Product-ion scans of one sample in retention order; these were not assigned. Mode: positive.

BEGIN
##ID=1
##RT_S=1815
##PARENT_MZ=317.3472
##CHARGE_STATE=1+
m/z	INTENSITY
227.0857	64
255.2421	76
257.1480	14
261.0303	74
261.1353	14
281.3493	35
282.2419	42
297.2400	9
299.1621	100
END

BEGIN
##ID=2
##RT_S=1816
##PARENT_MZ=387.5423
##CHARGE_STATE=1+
m/z	INTENSITY
241.1517	4
319.2101	13
337.1881	26
338.2201	5
355.2826	19
369.2850	100
370.2665	16
END

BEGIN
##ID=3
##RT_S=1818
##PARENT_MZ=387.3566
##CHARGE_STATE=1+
m/z	INTENSITY
295.1170	4
319.2436	8
337.2396	18
355.2417	20
369.2488	100
END

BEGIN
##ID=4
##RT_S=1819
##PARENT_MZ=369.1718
m/z	INTENSITY
201.1230	25
227.1738	100
240.1567	34
241.1599	58
255.1461	30
264.1849	20
289.1485	19
293.1793	31
295.3046	31
309.1670	32
319.1563	63
337.2059	64
350.1510	60
351.0990	52
END

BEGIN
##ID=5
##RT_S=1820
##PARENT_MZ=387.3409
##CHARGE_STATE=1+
m/z	INTENSITY
319.2402	7
337.2145	27
355.2410	15
369.2281	100
END

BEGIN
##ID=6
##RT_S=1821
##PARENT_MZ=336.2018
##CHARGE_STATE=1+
m/z	INTENSITY
209.1312	45
222.2103	6
225.0234	7
237.1794	19
253.1791	9
263.1414	35
267.0860	16
276.1173	12
277.1568	33
288.9608	25
293.0544	11
299.2119	59
317.2013	100
328.0854	10
END

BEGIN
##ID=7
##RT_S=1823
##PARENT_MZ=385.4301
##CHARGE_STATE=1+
m/z	INTENSITY
251.1176	15
313.1290	14
335.2104	5
339.1515	100
340.1446	11
367.2320	9
END

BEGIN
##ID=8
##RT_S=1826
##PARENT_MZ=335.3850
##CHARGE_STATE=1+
m/z	INTENSITY
208.9605	37
225.0859	19
252.9797	59
253.1964	28
260.9294	35
267.2422	17
275.2422	36
277.1695	70
279.0526	18
293.0447	46
299.1164	12
307.3047	56
317.1986	100
318.1485	19
END

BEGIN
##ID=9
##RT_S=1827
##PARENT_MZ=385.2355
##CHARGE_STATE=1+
m/z	INTENSITY
251.1590	11
313.1381	11
314.1945	5
335.1746	4
339.1411	100
340.1660	18
349.2023	5
353.1943	4
366.2587	4
367.2677	10
END

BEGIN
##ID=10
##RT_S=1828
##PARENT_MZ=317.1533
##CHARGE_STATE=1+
m/z	INTENSITY
244.9754	78
246.0232	45
261.0434	100
275.0204	6
281.3023	8
298.0544	52
298.3246	9
END

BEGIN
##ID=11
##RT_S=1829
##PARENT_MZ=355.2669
m/z	INTENSITY
213.1934	13
219.0571	7
241.0829	8
255.0541	6
259.0315	9
291.1168	10
292.9603	8
295.1037	16
295.3087	9
306.6795	7
309.2393	100
319.1458	19
336.2121	8
337.2302	38
END

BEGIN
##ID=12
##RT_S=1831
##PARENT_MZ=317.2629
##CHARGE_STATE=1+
m/z	INTENSITY
242.9921	7
245.0443	39
261.0186	100
262.1791	9
274.8995	9
END

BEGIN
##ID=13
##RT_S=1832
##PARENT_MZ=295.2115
m/z	INTENSITY
203.0220	9
239.1161	11
248.1170	17
250.2385	20
276.1485	14
277.0809	100
END

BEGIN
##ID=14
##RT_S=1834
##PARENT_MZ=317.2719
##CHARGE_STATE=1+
m/z	INTENSITY
245.1693	16
261.0165	100
261.9548	35
282.2729	30
298.2547	42
299.2061	33
END

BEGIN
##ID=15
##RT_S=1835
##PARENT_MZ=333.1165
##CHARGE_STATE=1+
m/z	INTENSITY
208.9265	13
214.0231	39
240.0920	35
240.2609	15
241.1903	58
256.1797	19
272.0549	6
291.2098	7
314.2947	100
320.7107	73
END

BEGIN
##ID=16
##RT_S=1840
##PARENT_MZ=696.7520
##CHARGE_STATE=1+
m/z	INTENSITY
301.0439	12
370.0945	14
392.1266	35
398.0980	34
408.1016	18
410.1340	79
514.2045	26
582.2010	12
600.2385	35
618.2422	100
619.2456	23
636.2335	35
637.2366	15
678.2443	11
END

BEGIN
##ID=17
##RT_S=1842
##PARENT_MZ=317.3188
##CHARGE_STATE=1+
m/z	INTENSITY
217.1790	29
260.9892	100
298.4609	17
299.1482	21
END

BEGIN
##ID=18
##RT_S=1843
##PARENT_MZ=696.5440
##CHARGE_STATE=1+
m/z	INTENSITY
301.0823	14
370.0955	11
392.0969	41
398.0692	50
408.1127	20
410.1301	82
426.1516	12
514.1835	12
532.1987	10
542.1824	11
582.2120	22
600.2687	42
618.2235	100
636.2239	38
END

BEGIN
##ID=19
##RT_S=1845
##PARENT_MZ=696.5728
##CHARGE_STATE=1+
m/z	INTENSITY
301.0571	18
329.1635	11
370.0772	10
392.1246	41
398.0649	40
408.1005	23
410.1384	72
514.1849	22
582.2344	15
600.2354	39
618.2418	100
636.2317	29
637.2479	13
678.2783	10
END

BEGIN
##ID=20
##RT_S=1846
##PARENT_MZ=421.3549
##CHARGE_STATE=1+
m/z	INTENSITY
243.1068	10
271.1761	6
307.2121	10
325.2539	5
335.1941	28
353.2392	100
354.2622	9
367.2488	20
371.2679	48
372.2196	5
385.2706	36
389.2358	38
403.2670	33
END

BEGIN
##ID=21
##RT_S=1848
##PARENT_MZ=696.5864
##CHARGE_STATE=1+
m/z	INTENSITY
329.2406	9
392.0893	54
398.0640	39
408.1022	18
410.0890	81
426.1083	10
514.1790	15
542.1920	14
582.2277	15
600.2225	28
618.2357	100
636.2125	43
637.2126	9
678.2238	17
END

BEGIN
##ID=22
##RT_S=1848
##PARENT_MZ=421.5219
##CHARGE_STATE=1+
m/z	INTENSITY
243.0544	11
307.2468	13
317.2468	6
335.2132	39
353.2407	100
354.2371	21
367.2757	21
368.2702	6
371.2241	56
372.2720	12
385.2557	39
389.2378	48
390.2721	8
403.2666	36
END

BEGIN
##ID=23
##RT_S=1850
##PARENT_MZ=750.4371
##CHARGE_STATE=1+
m/z	INTENSITY
354.0411	5
434.0897	11
578.1656	23
579.2046	5
604.1998	9
605.2338	5
658.2372	5
664.2822	7
690.2665	100
690.4089	8
691.2587	36
END

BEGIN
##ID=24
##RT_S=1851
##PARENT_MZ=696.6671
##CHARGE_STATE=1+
m/z	INTENSITY
301.0066	20
329.1696	10
370.0638	12
392.0758	36
398.0703	27
408.0910	13
410.1044	86
514.1732	14
600.2269	18
618.2219	100
636.2305	37
637.2446	13
660.2698	8
678.3103	9
END

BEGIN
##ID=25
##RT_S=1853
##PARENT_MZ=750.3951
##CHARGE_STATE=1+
m/z	INTENSITY
354.0360	11
403.2451	6
434.0479	6
520.0545	5
578.1799	22
604.2532	7
658.2782	5
664.2293	15
690.2523	100
691.2395	31
706.3242	5
732.2509	4
END

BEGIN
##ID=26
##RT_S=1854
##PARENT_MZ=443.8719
m/z	INTENSITY
207.0858	20
255.0860	24
289.0863	18
307.1671	34
329.2429	11
331.1736	10
384.2293	11
394.1484	13
400.1485	17
407.2280	22
408.2216	27
412.4948	15
425.3047	100
426.2111	10
END

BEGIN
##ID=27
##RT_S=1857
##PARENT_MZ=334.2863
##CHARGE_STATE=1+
m/z	INTENSITY
232.1170	47
241.0220	17
317.0871	100
END

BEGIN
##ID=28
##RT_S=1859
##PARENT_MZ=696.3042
m/z	INTENSITY
370.1453	14
392.1100	68
398.0524	36
408.0904	25
410.1114	100
514.1862	14
582.2115	18
586.2566	18
600.2301	44
618.2240	96
636.2598	41
646.2648	13
664.2151	23
678.2961	22
END

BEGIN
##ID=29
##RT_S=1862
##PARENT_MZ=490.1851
m/z	INTENSITY
283.2230	29
301.1913	35
307.1115	100
308.1207	31
405.1116	43
412.2893	27
429.2318	41
430.2754	82
437.1908	38
445.2457	27
455.2398	49
471.2548	54
472.2509	54
473.2563	75
END

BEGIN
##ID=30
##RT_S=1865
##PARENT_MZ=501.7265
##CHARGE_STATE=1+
m/z	INTENSITY
204.1797	42
335.9990	52
339.1979	59
347.2005	100
358.2490	41
403.1940	64
422.1482	72
429.2104	45
441.1777	83
457.2588	77
483.1406	61
484.2274	65
485.4378	48
493.7356	54
END

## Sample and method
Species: Salinispora
Instrument: amaZon X
Preparation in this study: Crude extracts of Salinispora cultures analysed by LC-MS/MS in positive mode on an amaZon X ion-trap instrument.
Study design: Crude extracts of Salinispora isolates recovered from Brazil were profiled by LC-MS/MS to explore their secondary metabolites. The runs are one extract per isolate, with no treatment comparison.
Method: positive mode, amaZon X ion trap
Material: crude extract of culture
Title: Salinispora species from Brazil
